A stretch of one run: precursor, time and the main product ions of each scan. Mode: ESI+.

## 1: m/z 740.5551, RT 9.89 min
mzs = [722.554, 560.502, 542.489, 524.480, 276.268, 266.245, 380.317, 294.275, 259.242, 723.552, 543.491, 145.048, 544.507, 326.272, 81.068, 530.496, 86.058, 79.053, 362.308]
intensities = [100, 94, 72, 35, 32, 14, 13, 9, 8, 8, 7, 6, 6, 5, 5, 5, 5, 4, 4]

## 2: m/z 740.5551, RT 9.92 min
mzs = [560.503, 722.553, 542.494, 276.267, 259.241, 512.487, 266.249, 380.317, 543.501, 723.565, 544.506, 524.483, 496.485, 561.507, 69.067, 207.211, 294.269, 322.277, 530.496, 389.414, 434.229, 362.302, 604.305, 388.323]
intensities = [100, 93, 50, 24, 22, 13, 11, 11, 10, 9, 9, 9, 9, 7, 7, 7, 7, 6, 6, 5, 5, 4, 4, 4]

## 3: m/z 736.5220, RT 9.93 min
mzs = [528.476, 510.463, 546.481, 259.241, 366.299, 161.130, 482.464, 276.268, 312.250, 348.290, 277.249, 498.475, 149.135, 530.511, 718.531]
intensities = [100, 46, 28, 27, 23, 20, 20, 16, 12, 10, 9, 9, 7, 6, 4]

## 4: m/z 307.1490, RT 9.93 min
mzs = [289.144, 271.134, 175.039, 81.032, 187.075]
intensities = [100, 18, 11, 4, 4]

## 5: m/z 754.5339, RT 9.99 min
mzs = [736.532, 546.485, 708.542, 528.476, 754.541, 366.299, 115.113, 737.518]
intensities = [100, 30, 28, 12, 9, 5, 5, 5]

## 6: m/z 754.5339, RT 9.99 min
mzs = [736.533, 528.476, 546.481, 510.466, 708.534, 366.298, 276.265, 252.230, 277.251, 547.474, 460.165, 556.348, 530.489, 722.418, 259.241, 574.511, 317.136, 737.534, 147.065, 517.474, 528.770, 308.256, 498.476, 229.109]
intensities = [100, 91, 73, 63, 57, 36, 23, 22, 16, 13, 13, 11, 10, 8, 8, 8, 7, 6, 6, 5, 5, 4, 4, 4]

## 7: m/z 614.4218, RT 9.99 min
mzs = [102.090, 60.043, 614.428, 186.223, 101.070, 428.172]
intensities = [100, 70, 26, 11, 10, 4]

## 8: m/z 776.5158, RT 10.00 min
mzs = [730.522, 463.302, 731.524, 506.308, 60.043, 276.265]
intensities = [100, 15, 9, 7, 5, 5]

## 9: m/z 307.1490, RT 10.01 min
mzs = [289.143, 175.040, 271.130, 187.038, 290.145, 55.055]
intensities = [100, 20, 13, 7, 7, 4]

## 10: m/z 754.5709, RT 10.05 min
mzs = [736.570, 574.517, 556.507, 538.495, 276.268, 394.328, 259.241, 280.263, 737.577, 575.515, 294.276, 277.253, 558.522, 93.069, 376.316]
intensities = [100, 64, 41, 20, 20, 12, 12, 11, 8, 7, 5, 5, 5, 4, 4]

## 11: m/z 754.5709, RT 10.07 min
mzs = [736.570, 574.519, 556.506, 276.268, 538.496, 280.264, 394.331, 259.242, 558.515, 557.511, 737.574, 575.519]
intensities = [100, 81, 44, 21, 18, 18, 16, 11, 9, 8, 7, 6]

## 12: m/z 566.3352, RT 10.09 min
mzs = [522.358, 249.097, 140.030, 549.343, 250.103, 262.104, 449.297, 548.371, 265.087, 57.068]
intensities = [100, 54, 17, 12, 11, 10, 9, 8, 4, 4]

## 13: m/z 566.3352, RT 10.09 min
mzs = [249.097, 522.353, 566.343, 140.031, 520.333, 250.107, 381.315, 299.167, 119.008, 405.307, 248.087, 147.113, 133.064, 449.302, 238.067, 314.134, 523.365]
intensities = [100, 53, 46, 23, 15, 11, 9, 9, 9, 8, 8, 7, 7, 7, 6, 6, 6]

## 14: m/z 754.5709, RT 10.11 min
mzs = [736.571, 574.518, 737.569, 592.535, 556.506]
intensities = [100, 41, 12, 9, 5]

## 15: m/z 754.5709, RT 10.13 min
mzs = [736.569, 574.519, 737.573, 754.577, 556.508, 592.532]
intensities = [100, 42, 13, 12, 5, 4]

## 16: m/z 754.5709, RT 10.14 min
mzs = [736.570, 574.520, 556.508, 276.267, 259.242, 737.573, 558.521, 280.264, 538.493, 510.493, 318.279, 376.317, 557.513, 394.332, 336.284, 456.329, 147.115, 394.359, 294.276, 276.247, 526.487]
intensities = [100, 67, 38, 20, 18, 17, 16, 16, 14, 8, 8, 8, 6, 6, 6, 6, 6, 6, 5, 5, 4]

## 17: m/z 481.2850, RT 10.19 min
mzs = [355.224, 481.290, 81.070, 325.207, 185.131, 159.079, 356.223]
intensities = [100, 29, 10, 6, 5, 5, 4]

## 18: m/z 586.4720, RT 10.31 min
mzs = [586.477, 187.224, 136.120, 109.064, 485.315, 173.129, 540.306, 318.239, 180.060, 152.031, 522.749, 541.362, 203.033, 259.085, 515.205, 334.275]
intensities = [100, 38, 25, 24, 24, 23, 22, 20, 16, 10, 8, 7, 7, 6, 6, 2]

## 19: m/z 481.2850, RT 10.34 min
mzs = [355.224, 229.156, 379.252, 243.063, 123.079, 150.068, 268.108, 105.075, 119.083, 395.260, 171.084, 287.155]
intensities = [100, 34, 25, 23, 22, 14, 13, 12, 11, 11, 6, 6]

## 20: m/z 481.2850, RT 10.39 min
mzs = [481.292, 355.224, 325.212]
intensities = [100, 56, 2]

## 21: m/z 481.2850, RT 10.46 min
mzs = [355.222, 464.335, 177.056, 325.217, 478.759, 355.343]
intensities = [100, 14, 9, 6, 5, 4]

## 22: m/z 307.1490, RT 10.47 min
mzs = [307.153, 289.144, 290.144, 115.111]
intensities = [100, 94, 21, 8]

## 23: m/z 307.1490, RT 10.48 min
mzs = [289.143, 175.039, 271.133, 57.034, 187.039, 193.049, 219.067]
intensities = [100, 20, 13, 9, 7, 6, 5]

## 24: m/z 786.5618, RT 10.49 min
mzs = [313.273, 575.506, 337.270, 593.518, 263.235, 184.070, 513.303, 331.280, 243.171, 439.271, 135.113, 185.079, 592.056, 87.093, 339.286, 489.312, 95.085, 340.304, 313.344, 781.957, 576.202, 781.442]
intensities = [100, 70, 60, 33, 25, 19, 16, 14, 13, 10, 9, 8, 8, 8, 7, 7, 6, 5, 5, 5, 4, 4]

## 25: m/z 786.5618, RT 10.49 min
mzs = [313.273, 337.273, 575.502, 593.512, 184.072, 314.274, 104.108, 403.241, 338.278, 339.289, 310.091, 311.258, 489.298, 263.237, 185.075]
intensities = [100, 69, 58, 12, 10, 9, 8, 6, 5, 5, 5, 5, 5, 4, 4]

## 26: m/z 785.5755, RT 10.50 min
mzs = [785.587, 184.071, 313.271, 744.525, 331.280, 155.102, 337.277, 263.235, 575.514, 781.906, 185.073, 780.727, 780.838]
intensities = [100, 15, 15, 6, 5, 4, 4, 4, 3, 1, 1, 1, 1]

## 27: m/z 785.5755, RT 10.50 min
mzs = [785.586, 184.071, 337.274, 313.275, 575.504, 439.272, 489.298, 311.261, 261.226, 353.268, 446.274, 669.509]
intensities = [100, 67, 41, 30, 12, 10, 10, 8, 6, 6, 5, 5]

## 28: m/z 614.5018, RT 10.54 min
mzs = [614.511, 186.223, 316.201, 187.225, 109.100, 596.496, 85.102, 513.347, 568.479, 301.245, 294.239, 152.031, 568.867, 301.144]
intensities = [100, 57, 46, 40, 34, 34, 33, 31, 31, 29, 29, 12, 8, 4]

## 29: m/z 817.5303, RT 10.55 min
mzs = [817.542, 537.300, 359.262, 85.028, 343.258, 109.064, 535.292, 641.506, 303.228, 171.147, 109.103, 509.309, 199.020, 419.373, 476.418]
intensities = [100, 13, 9, 9, 8, 7, 6, 6, 6, 4, 4, 3, 3, 1, 1]

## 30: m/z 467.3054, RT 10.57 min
mzs = [467.311, 186.220, 324.241, 449.302, 166.069]
intensities = [100, 22, 7, 6, 1]

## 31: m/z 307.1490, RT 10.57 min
mzs = [289.143, 271.131, 175.039, 187.039, 69.071, 261.143, 290.149]
intensities = [100, 18, 18, 9, 6, 6, 5]

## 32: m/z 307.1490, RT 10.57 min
mzs = [175.038, 55.053, 187.038, 131.047, 190.025, 93.069, 186.065, 271.132, 41.037, 201.054, 91.053, 132.057, 165.018, 162.030, 107.048, 133.024, 147.042, 97.099, 173.024, 186.030, 43.054, 130.043, 150.034, 243.138]
intensities = [100, 68, 38, 30, 23, 20, 18, 18, 15, 15, 13, 12, 12, 12, 9, 9, 9, 8, 8, 7, 7, 7, 5, 4]

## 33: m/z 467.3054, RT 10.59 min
mzs = [186.219, 437.296, 165.049, 419.301, 449.303]
intensities = [100, 62, 57, 44, 41]

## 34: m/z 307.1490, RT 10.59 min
mzs = [289.143, 307.152, 175.039, 103.052, 205.052, 271.129]
intensities = [100, 83, 11, 9, 7, 6]

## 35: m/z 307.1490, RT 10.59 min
mzs = [289.143, 271.131, 175.038, 290.145, 187.037, 194.154]
intensities = [100, 16, 14, 8, 8, 7]

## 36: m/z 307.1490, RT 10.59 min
mzs = [175.039, 131.050, 189.055, 173.024, 171.045, 157.028, 134.038, 121.030, 200.080, 150.030, 57.068, 289.141, 119.049, 173.061, 103.050, 179.031, 203.067, 43.054, 172.049, 185.059, 55.052, 161.095, 79.056, 221.149, 97.099, 188.779, 199.039, 174.067]
intensities = [100, 41, 40, 33, 31, 30, 27, 26, 26, 24, 23, 22, 20, 19, 17, 17, 15, 13, 13, 12, 11, 11, 10, 8, 7, 7, 5, 5]

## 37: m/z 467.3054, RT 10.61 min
mzs = [467.310, 186.220, 40.997]
intensities = [100, 58, 22]

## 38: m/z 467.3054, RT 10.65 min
mzs = [467.312, 186.223, 423.323, 324.241]
intensities = [100, 12, 12, 12]

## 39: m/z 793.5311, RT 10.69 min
mzs = [537.302, 511.289, 617.511, 101.072, 483.291, 529.295, 509.306, 339.291, 467.288, 493.304, 157.010, 265.252, 537.669, 621.485, 449.295, 538.294, 92.022, 659.530, 67.055]
intensities = [100, 51, 32, 22, 20, 17, 16, 13, 13, 12, 11, 10, 7, 7, 7, 5, 5, 5, 4]

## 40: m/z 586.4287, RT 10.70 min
mzs = [530.375, 586.435, 474.311, 60.043, 457.287, 186.223, 363.190, 485.249, 531.376]
intensities = [100, 98, 74, 10, 8, 6, 5, 5, 5]

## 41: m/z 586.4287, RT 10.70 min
mzs = [474.312, 418.249, 362.185, 57.069, 306.126, 282.165, 186.223, 324.206, 230.093, 189.017, 150.069, 541.482, 530.377]
intensities = [100, 87, 35, 17, 15, 8, 8, 7, 5, 5, 4, 4, 4]

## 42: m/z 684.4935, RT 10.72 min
mzs = [102.090, 684.495, 101.069, 60.045, 230.140, 103.095]
intensities = [100, 67, 46, 37, 21, 15]

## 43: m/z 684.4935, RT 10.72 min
mzs = [60.043, 102.091, 101.070, 102.063, 197.079, 582.307, 582.749]
intensities = [100, 75, 40, 21, 10, 10, 8]

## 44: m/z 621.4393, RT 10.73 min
mzs = [349.199, 621.444, 350.201]
intensities = [100, 12, 11]

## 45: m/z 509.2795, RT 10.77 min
mzs = [355.221, 463.283, 177.052, 464.277, 121.102, 325.216, 468.306, 107.050, 187.077]
intensities = [100, 100, 33, 14, 14, 12, 9, 6, 5]

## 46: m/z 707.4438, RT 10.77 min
mzs = [101.070, 102.090, 707.454, 454.277]
intensities = [100, 27, 17, 4]

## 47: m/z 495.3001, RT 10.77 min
mzs = [495.304, 449.301, 131.086, 431.288, 492.670, 451.319, 369.242, 450.319]
intensities = [100, 22, 16, 6, 5, 5, 5, 2]

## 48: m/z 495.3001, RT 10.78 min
mzs = [495.305, 454.246, 393.215, 449.298, 231.132, 449.478, 363.236, 107.084]
intensities = [100, 14, 9, 7, 7, 4, 3, 3]

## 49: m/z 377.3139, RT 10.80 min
mzs = [293.227, 251.177, 125.130, 83.085, 241.192, 195.119, 293.953, 253.190, 237.167, 252.189, 130.971]
intensities = [100, 80, 67, 39, 32, 31, 29, 27, 24, 15, 7]

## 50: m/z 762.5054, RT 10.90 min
mzs = [102.091, 101.070, 60.043, 59.059, 661.432, 103.093]
intensities = [100, 83, 78, 13, 7, 4]

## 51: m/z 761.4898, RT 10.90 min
mzs = [101.070, 761.500, 102.090]
intensities = [100, 52, 13]

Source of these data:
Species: Penicillium atrosanguineum
Instrument: 6545 Q-TOF LC/MS
Preparation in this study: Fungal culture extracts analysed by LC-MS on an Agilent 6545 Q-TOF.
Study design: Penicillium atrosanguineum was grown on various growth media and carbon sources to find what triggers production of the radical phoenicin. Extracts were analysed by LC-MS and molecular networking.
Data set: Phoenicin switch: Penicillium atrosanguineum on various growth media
